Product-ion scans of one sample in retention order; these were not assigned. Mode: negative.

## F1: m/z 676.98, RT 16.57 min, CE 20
M/Z          INTENSITY
432.98       37
444.94       28
452.98       34
516.98       31
556.91       27
576.95       32
596.88       26
616.88       35
656.90       41
676.89       100

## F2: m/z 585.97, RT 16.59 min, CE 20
M/Z          INTENSITY
362.04       17
401.97       19
445.94       21
465.90       20
485.96       27
512.17       19
525.92       30
545.96       31
565.93       38
585.90       100

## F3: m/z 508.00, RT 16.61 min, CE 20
M/Z          INTENSITY
341.98       29
360.06       18
363.95       22
383.92       20
387.96       21
427.92       29
447.89       39
467.95       63
487.94       62
507.94       100

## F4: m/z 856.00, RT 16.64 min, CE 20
M/Z          INTENSITY
336.05       12
535.00       12
541.90       15
647.95       12
651.90       14
775.77       12
795.48       100
795.89       15
796.50       33
855.94       32

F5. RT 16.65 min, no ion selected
M/Z          INTENSITY
428.00       10
432.50       14
437.33       48
452.60       29
501.71       7
552.50       29
712.50       100
905.40       14

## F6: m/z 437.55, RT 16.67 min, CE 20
M/Z          INTENSITY
318.01       42
332.98       16
338.08       23
356.97       16
357.97       25
376.97       29
396.92       18
397.96       59
417.97       41
437.22       100

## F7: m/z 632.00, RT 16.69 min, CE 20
M/Z          INTENSITY
300.05       38
485.91       51
487.91       35
511.99       51
551.91       66
571.89       82
591.93       35
611.91       59
631.92       100
632.13       41

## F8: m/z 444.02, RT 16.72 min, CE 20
M/Z          INTENSITY
323.98       16
339.98       17
343.99       19
355.97       16
360.01       13
363.95       33
384.00       60
403.96       45
423.93       42
443.98       100

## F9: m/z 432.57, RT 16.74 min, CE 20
M/Z          INTENSITY
309.01       34
313.01       16
326.93       16
328.96       32
332.99       18
352.96       48
372.98       55
392.94       54
412.94       57
432.95       100

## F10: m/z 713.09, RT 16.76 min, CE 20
M/Z          INTENSITY
307.03       32
488.96       29
526.95       34
572.92       26
584.93       26
632.97       28
652.88       40
673.00       29
692.91       43
712.92       100

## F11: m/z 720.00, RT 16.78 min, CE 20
M/Z          INTENSITY
340.09       42
422.06       42
435.88       27
464.91       30
579.89       58
619.91       62
639.97       47
679.98       28
699.96       30
719.89       100

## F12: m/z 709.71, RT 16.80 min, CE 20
M/Z          INTENSITY
409.94       26
509.95       38
545.92       26
569.89       42
609.90       34
629.89       60
649.95       38
669.91       31
689.87       52
709.89       100

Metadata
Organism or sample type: Mus musculus
Mass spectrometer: ABI Sciex 5500 QTrap
Genotype: Gpx4 knockout
Material: embryonic eye lens
Method: precursor scan 283, negative mode, C18
Time: embryonic day 18.5
Sample: chromatography: Reversed phase; Thermo Accucore C18 (100 x 4.6mm, 2um); sample source: Eye lens tissue
Project: Deficiency in glutathione peroxidase 4 (GPX4) results in abnormal lens development and newborn cataract
Accession: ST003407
